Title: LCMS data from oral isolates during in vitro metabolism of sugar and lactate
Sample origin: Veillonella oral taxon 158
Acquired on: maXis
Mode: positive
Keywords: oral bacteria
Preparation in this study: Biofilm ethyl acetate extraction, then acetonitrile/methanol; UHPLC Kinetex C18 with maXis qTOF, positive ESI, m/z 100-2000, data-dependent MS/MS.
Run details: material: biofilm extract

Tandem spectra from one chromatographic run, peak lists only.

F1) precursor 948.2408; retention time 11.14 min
- Major: 327.228, 644.007, 328.231, 329.244, 645.019, 327.191
- Minor: 491.029, 262.919, 326.217, 405.882, 325.208, 332.262, 538.224, 552.870, 653.146, 343.231, 614.904, 774.371, 905.771, 646.986, 862.026, 881.173

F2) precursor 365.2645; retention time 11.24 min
- Major: 365.267
- Minor: 327.230, 326.217, 309.222, 154.078, 201.115, 343.216, 160.992, 173.009, 355.927, 324.171, 267.203, 155.971, 184.070, 234.163, 185.011, 324.203, 344.220, 323.205, 326.167, 363.238, 181.056

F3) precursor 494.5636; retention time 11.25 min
- Major: 494.565, 449.208
- Minor: 285.172, 464.208, 173.079, 173.142, 360.182, 327.221, 296.869, 384.250, 315.226, 492.101, 484.537, 256.935, 419.204, 456.539, 270.974, 299.842, 346.924, 394.875, 409.152, 267.965

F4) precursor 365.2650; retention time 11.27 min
- Major: 365.267
- Minor: 327.229, 325.218, 323.192, 124.053, 226.956, 316.078, 258.114, 307.193, 207.055, 309.223, 187.069, 325.869, 309.198, 343.219, 363.251, 304.190, 345.229, 343.232, 290.169, 358.285, 299.195

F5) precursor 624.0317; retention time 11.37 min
- Major: 622.030
- Minor: 540.004, 477.990, 393.972, 558.015, 475.992, 289.944, 331.953

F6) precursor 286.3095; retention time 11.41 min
- Major: 286.309
- Minor: 284.208, 268.296, 244.915, 145.103, 159.115, 220.921, 173.134, 194.096, 284.270, 97.065, 160.009, 172.083, 245.847, 136.121, 141.161, 176.154, 103.056, 217.096, 213.077, 229.159, 280.951

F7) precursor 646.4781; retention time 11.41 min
- Major: 644.012, 328.233, 376.270, 505.442, 646.488, 271.225, 635.374
- Minor: 360.231, 512.326, 494.877, 297.247, 603.405, 217.108, 272.243, 561.005, 168.944, 266.257, 140.147, 291.266, 513.850, 237.224, 278.290

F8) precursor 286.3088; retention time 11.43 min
- Major: 286.310
- Minor: 214.133, 205.163, 137.128, 163.146, 227.892, 105.070, 159.117, 133.066, 148.122, 213.164, 121.102, 131.083, 268.304, 220.936, 217.108, 238.916, 269.191, 284.122, 121.065, 143.083, 259.241

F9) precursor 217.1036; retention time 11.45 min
- Major: 217.106
- Minor: 203.107, 153.078, 143.081, 165.101, 194.121, 142.078, 137.971, 136.935, 197.127, 170.024, 169.107, 177.008, 141.074

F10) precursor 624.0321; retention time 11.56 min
- Major: 622.028
- Minor: 540.007, 558.017, 331.954, 477.991, 475.990, 393.971

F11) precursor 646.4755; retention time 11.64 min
- Major: 644.007, 325.270, 298.242, 505.465, 365.122, 137.128, 552.393, 320.174, 149.131
- Minor: 271.224, 646.470, 135.115, 376.265, 330.244, 382.165, 583.821, 95.090, 237.215, 448.285, 585.929, 316.198, 319.217

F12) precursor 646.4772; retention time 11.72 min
- Major: 644.012, 297.237, 271.225, 326.293
- Minor: 509.466, 329.243, 175.038, 394.329, 505.458, 93.069, 507.490, 485.768, 325.272, 322.214, 396.898, 341.732, 641.736, 163.143, 409.784, 430.828, 299.253, 282.270

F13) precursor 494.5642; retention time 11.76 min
- Major: 494.565
- Minor: 415.999, 435.267, 354.220, 342.722, 452.796, 207.097, 302.841, 346.827, 492.547, 288.919, 345.010, 253.067, 270.309, 431.009, 224.045, 397.969, 405.865, 289.928, 492.167, 419.824, 457.224

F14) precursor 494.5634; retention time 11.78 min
- Major: 494.567
- Minor: 290.837, 386.868, 424.485, 398.895, 185.070, 430.163, 279.159, 446.357, 492.874, 242.285, 309.219, 368.906, 383.317, 343.223, 448.929, 338.341, 389.173, 443.502, 290.929, 482.794, 479.285

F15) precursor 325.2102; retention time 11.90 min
- Major: 325.210, 286.311, 156.950, 304.034, 109.100, 280.944, 301.077, 189.039, 211.173, 285.277
- Minor: 123.113, 282.255, 282.912, 245.869, 282.150, 138.897, 225.125, 323.255, 287.309, 267.274, 281.138

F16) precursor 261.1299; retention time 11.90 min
- Major: 261.130
- Minor: 222.199, 163.151, 216.232, 228.115, 203.144, 222.154, 259.279, 165.157, 187.030, 154.924, 232.937

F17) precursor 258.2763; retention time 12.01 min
- Major: 258.278, 238.938, 187.082, 196.918, 256.269, 207.146, 187.025, 229.219, 178.965, 199.861, 216.950

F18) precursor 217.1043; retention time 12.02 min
- Major: 217.104
- Minor: 194.082, 173.053, 181.050, 174.068, 174.996, 132.986, 160.969, 178.909, 135.104, 215.177

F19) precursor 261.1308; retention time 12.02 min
- Major: 261.129
- Minor: 156.183, 240.192, 240.161, 175.143, 178.999, 217.196, 203.135, 179.900, 195.928, 107.968, 194.934, 259.281

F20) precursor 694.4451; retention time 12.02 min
- Major: 694.441, 692.460, 375.240, 631.733, 662.302, 490.914, 651.427, 691.943, 174.147, 564.815
- Minor: 651.133, 323.008, 288.924, 305.834, 311.287, 346.202, 493.338, 107.966, 508.298, 557.992, 692.587, 222.089

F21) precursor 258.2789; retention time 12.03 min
- Major: 258.276, 224.057, 240.105, 98.069, 200.010, 220.940, 256.266, 147.120, 103.074, 221.153, 229.928, 111.967

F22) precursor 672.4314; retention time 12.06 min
- Major: 672.437, 325.271
- Minor: 532.485, 161.096, 448.278, 358.876, 348.228, 158.966, 326.273, 531.462, 271.226, 668.987, 639.047, 231.906, 376.274, 139.112, 297.246, 522.853, 652.494, 217.084, 633.284, 669.945

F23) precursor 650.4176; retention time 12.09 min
- Major: 650.420
- Minor: 177.116, 266.169, 647.463, 506.460, 216.923, 604.750, 563.525, 226.950, 347.907, 359.031, 384.772, 636.885, 647.937, 111.118, 362.914, 459.900, 648.501, 481.807, 379.919, 241.081, 397.243

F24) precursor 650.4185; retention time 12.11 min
- Major: 650.419, 243.944
- Minor: 187.112, 299.959, 648.509, 264.279, 622.716, 345.909, 248.877, 447.926, 607.974, 648.451, 352.256, 299.258, 639.459, 647.492, 506.468, 646.474, 611.971, 647.932, 297.246, 647.429

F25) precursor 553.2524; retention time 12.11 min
- Major: 553.254, 550.625, 551.633, 419.186
- Minor: 454.835, 285.119, 550.686, 536.488, 486.861, 531.833, 272.157, 468.803, 491.712, 277.933, 282.906, 442.919, 508.809, 550.518, 551.385, 550.346, 551.326, 196.935

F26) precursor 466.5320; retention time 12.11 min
- Major: 466.534
- Minor: 294.101, 287.237, 428.348, 225.053, 233.168, 436.326, 213.016, 337.159, 135.003, 432.241, 196.982, 266.143, 270.973, 327.274, 405.316, 323.083, 407.719, 334.165, 302.986, 107.968, 418.809

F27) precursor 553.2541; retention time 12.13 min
- Major: 553.255, 550.628, 551.631, 419.182, 286.128
- Minor: 207.097, 358.763, 187.117, 341.250, 299.339, 205.020, 450.157, 269.093, 298.892, 491.293, 285.109, 468.821, 385.155, 250.217, 487.933, 388.945, 549.422

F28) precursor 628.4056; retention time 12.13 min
- Major: 628.407
- Minor: 625.028, 625.417, 238.963, 418.276, 177.122, 323.205, 158.958, 163.123, 202.164, 226.947, 625.381, 216.917, 492.944, 360.276, 492.419, 488.879, 437.875, 343.264, 516.791, 548.769, 602.814

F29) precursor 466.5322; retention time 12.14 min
- Major: 466.531, 184.081
- Minor: 94.070, 279.036, 295.872, 216.917, 464.238, 309.219, 143.093, 209.041, 375.706, 272.828, 442.895, 242.287, 217.950, 226.956, 281.154, 251.181, 262.922, 365.242, 162.897, 429.234

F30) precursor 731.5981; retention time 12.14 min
- Major: 184.073, 731.589, 590.559
- Minor: 308.301, 426.333, 589.544, 652.403, 402.257, 587.549, 137.964, 104.105, 137.138, 150.927, 596.959, 223.976, 511.732, 549.489, 592.567, 278.890, 580.872, 418.715, 460.955

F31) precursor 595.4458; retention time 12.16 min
- Major: 309.218, 310.221, 327.229
- Minor: 311.228, 595.452, 328.237, 341.312, 461.267, 226.962, 592.538, 62.949, 307.186

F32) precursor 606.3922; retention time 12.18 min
- Major: 606.396
- Minor: 337.232, 336.925, 542.878, 350.849, 280.991, 401.335, 486.233, 503.169, 261.192, 298.163, 540.918, 330.925, 604.186, 125.059, 194.113, 471.323, 569.070, 575.584, 274.223, 334.104, 603.322

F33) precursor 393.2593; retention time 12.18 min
- Major: 393.260, 325.273, 107.087, 138.999
- Minor: 372.212, 313.229, 361.282, 251.043, 391.240, 242.120, 370.977, 240.874, 244.209, 325.205, 391.185, 235.108, 290.969, 307.193, 164.912, 333.976, 208.906, 306.276

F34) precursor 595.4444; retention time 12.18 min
- Major: 309.219, 310.223, 595.443, 327.223
- Minor: 311.224, 312.254, 449.278, 124.997, 262.922, 283.200, 337.170, 364.257, 373.900, 300.228, 413.822, 585.601, 328.009, 575.756, 329.252, 465.302, 244.943, 328.237

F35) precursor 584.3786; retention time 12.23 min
- Major: 584.379
- Minor: 582.633, 581.908, 529.280, 269.730, 265.264, 135.001, 440.322, 573.385, 461.263, 443.879, 294.224, 301.917, 346.972, 266.250, 341.154, 582.475, 558.025, 267.942, 362.884, 393.259, 398.919

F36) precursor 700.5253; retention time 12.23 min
- Major: 659.286, 660.290, 376.257, 377.251
- Minor: 184.072, 325.277, 643.976, 677.269, 183.897, 439.404, 330.244, 294.282, 391.155, 455.137, 647.820, 233.223, 334.996, 226.957, 247.244, 113.964, 637.297, 292.261

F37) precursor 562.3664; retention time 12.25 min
- Major: 562.367
- Minor: 145.102, 560.392, 551.874, 507.289, 512.795, 278.239, 424.321, 475.888, 505.256, 173.085, 250.173, 207.126, 517.339, 441.158, 513.796, 559.361, 540.159, 557.564, 164.006, 365.249, 337.097

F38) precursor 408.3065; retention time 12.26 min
- Major: 250.177, 221.175, 266.168, 362.301, 236.160, 206.151
- Minor: 406.289, 192.132, 251.180, 178.122, 278.211, 265.193, 184.072, 136.075, 222.180, 169.104, 361.123, 268.181, 122.061, 249.209, 147.113, 164.104

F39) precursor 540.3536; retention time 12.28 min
- Major: 540.354
- Minor: 405.184, 144.075, 135.002, 537.882, 216.926, 228.930, 512.718, 250.176, 266.173, 486.014, 346.969, 517.293, 537.575, 315.003, 137.082, 498.959, 270.967, 537.625, 384.078, 404.904, 537.374

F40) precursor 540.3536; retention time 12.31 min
- Major: 540.356
- Minor: 406.889, 466.007, 430.989, 256.256, 350.120, 328.847, 537.600, 336.927, 529.386, 537.886, 417.235, 206.162, 492.563, 241.214, 493.550, 383.115, 530.371, 135.002, 366.117, 404.267, 270.970

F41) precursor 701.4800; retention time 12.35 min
- Major: 701.479, 659.291, 325.273, 376.263, 426.768, 561.529, 403.287
- Minor: 233.035, 660.296, 283.988, 336.915, 661.381, 551.855, 236.918, 559.508, 560.519, 377.263, 506.250, 326.279, 122.103, 289.187, 184.068

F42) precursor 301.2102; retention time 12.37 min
- Major: 301.210
- Minor: 258.249, 258.285, 275.259, 299.240, 109.098, 136.026, 241.084, 240.235, 299.194, 269.227, 227.217, 257.245, 203.070, 259.241, 138.130, 214.162, 241.235, 276.260, 131.086, 222.184, 298.340

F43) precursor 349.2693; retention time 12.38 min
- Major: 349.270, 309.224
- Minor: 347.176, 347.265, 269.233, 311.232, 278.133, 265.067, 155.014, 217.090, 336.177, 291.150, 310.239, 310.211, 161.010, 219.095, 301.210, 308.244, 331.226, 347.317, 313.291, 328.226

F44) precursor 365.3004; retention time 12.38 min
- Major: 365.303
- Minor: 309.217, 284.179, 148.990, 158.966, 184.073, 236.930, 327.223, 361.240, 359.235, 322.236, 265.287, 243.100, 363.178, 299.154, 363.259, 124.997, 325.207, 264.277, 264.254, 307.203, 123.113

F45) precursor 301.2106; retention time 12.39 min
- Major: 301.212, 258.251, 257.247, 276.267, 240.240, 118.103, 162.909
- Minor: 155.098, 273.114, 109.102, 95.084, 115.005, 184.886, 268.180, 243.171, 259.254, 269.217, 299.284, 216.203, 188.170, 277.264, 285.910

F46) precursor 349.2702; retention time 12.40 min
- Major: 309.216, 327.227, 197.127, 307.263, 322.926, 347.184, 289.251, 265.958, 311.231, 347.291, 282.973, 344.253, 97.927, 307.208, 310.228, 185.930, 293.211, 319.679, 290.257, 333.282, 307.179, 310.824

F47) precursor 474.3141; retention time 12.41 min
- Major: 474.312, 250.177, 221.175
- Minor: 452.136, 267.180, 220.163, 290.929, 427.780, 435.280, 164.106, 236.162, 293.259, 472.334, 178.116, 135.004, 266.171, 445.235, 471.331, 90.975, 249.170, 261.067, 150.088

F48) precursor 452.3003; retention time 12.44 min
- Major: 452.304
- Minor: 288.713, 282.960, 435.313, 355.292, 446.033, 107.968, 281.188, 449.795, 394.278, 433.314, 162.945, 323.223, 425.327, 187.145, 395.286, 407.326, 436.335, 423.322, 272.115, 198.970, 371.249

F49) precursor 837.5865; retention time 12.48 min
- Major: 837.589, 652.591, 835.660, 146.978, 653.601
- Minor: 778.608, 176.989, 777.611, 185.092, 411.866, 656.650, 634.833, 702.853, 479.346, 453.169, 776.584, 379.772, 200.949, 397.926, 185.073, 561.415, 314.998

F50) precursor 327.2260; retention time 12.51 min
- Major: 327.227, 248.245
- Minor: 286.308, 266.255, 283.160, 123.113, 134.102, 245.034, 325.248, 284.267, 285.271, 325.234, 287.318, 310.151, 192.876, 303.295, 135.118

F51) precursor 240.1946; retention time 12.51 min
- Major: 240.195, 216.147
- Minor: 107.083, 181.157, 180.192, 184.132, 109.009, 192.917, 238.179, 152.106, 183.164

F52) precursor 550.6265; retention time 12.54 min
- Major: 550.627
- Minor: 298.342, 413.285, 135.115, 511.295, 491.347, 536.509, 432.805, 548.042, 300.353, 517.823, 385.261, 455.549, 290.152, 270.974, 217.096, 361.187, 296.204, 511.354, 296.323, 547.274, 264.267

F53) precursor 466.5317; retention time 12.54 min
- Major: 466.535
- Minor: 242.291, 123.117, 315.007, 329.258, 332.001, 317.151, 381.329, 269.080, 438.262, 184.887, 173.106, 339.227, 270.064, 270.322, 212.944, 369.224, 413.799, 425.302, 343.209, 389.244, 464.346

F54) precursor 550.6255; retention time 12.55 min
- Major: 550.627
- Minor: 507.298, 296.345, 314.220, 297.830, 400.280, 287.234, 298.350, 260.829, 184.889, 254.152, 241.997, 464.200, 244.231, 477.336, 507.200, 548.336, 191.177, 505.185, 479.373, 530.421, 345.906

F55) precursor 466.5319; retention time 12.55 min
- Major: 466.533
- Minor: 135.002, 207.055, 353.225, 243.935, 270.979, 175.001, 185.057, 304.135, 325.276, 203.147, 449.470, 438.304, 464.385, 171.033, 339.205, 449.301, 156.096, 464.277, 202.997, 304.951, 463.352

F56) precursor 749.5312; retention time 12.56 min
- Major: 749.535
- Minor: 184.073, 709.382, 185.073, 467.366, 304.940, 454.280, 459.316, 325.265, 379.156, 124.937, 532.357, 746.502, 274.840, 98.057, 245.121, 523.322, 706.823, 600.466, 458.374, 614.584, 730.516

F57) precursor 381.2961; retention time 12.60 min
- Major: 381.298
- Minor: 264.273, 227.058, 158.958, 228.948, 278.193, 131.054, 156.975, 166.064, 184.071, 237.182, 364.205, 168.973, 300.225, 185.008, 132.079, 194.052, 338.345, 90.975, 226.950, 345.269, 378.792

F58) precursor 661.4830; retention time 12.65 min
- Major: 661.488, 264.266
- Minor: 186.122, 240.235, 466.888, 224.012, 644.967, 124.935, 463.891, 135.000, 461.148, 658.385, 271.154, 284.159, 297.239, 335.010, 440.912, 502.504, 592.475, 310.933, 536.332, 576.492

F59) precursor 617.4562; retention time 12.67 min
- Major: 617.455
- Minor: 125.991, 362.922, 455.977, 173.082, 248.978, 271.941, 373.958, 308.219, 614.475, 557.165, 615.472, 351.965, 437.837, 452.394, 463.206, 200.960, 542.887, 479.394, 333.948, 416.954, 570.981

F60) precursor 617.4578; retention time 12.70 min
- Major: 617.456, 475.997, 349.959, 573.385, 414.969, 262.919, 614.874, 217.099, 286.930, 558.058, 557.174, 317.165, 186.954, 477.989, 288.950
- Minor: 558.160, 602.491, 416.909, 339.187, 455.987, 553.287, 411.393

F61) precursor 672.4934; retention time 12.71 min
- Major: 325.274, 533.489, 326.283, 262.925, 534.489, 251.234, 400.292, 233.229, 261.141, 672.499, 532.478
- Minor: 135.004, 311.298, 531.478, 349.228, 351.249, 161.131, 217.199, 217.111, 184.892, 282.190, 448.290

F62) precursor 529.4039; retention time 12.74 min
- Major: 529.404
- Minor: 280.924, 270.980, 216.933, 275.933, 223.060, 306.897, 244.972, 385.331, 463.343, 526.610, 144.073, 320.288, 336.933, 445.802, 463.313, 492.322, 442.183, 491.311, 526.304, 473.214, 439.851

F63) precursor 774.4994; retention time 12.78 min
- Major: 774.501, 265.250, 184.074, 146.084, 533.491, 772.566, 191.188, 173.090, 438.283, 772.622, 772.475, 597.923, 716.457, 251.191, 305.824, 434.259, 289.264, 516.316
- Minor: 640.613, 771.582, 671.476, 757.451
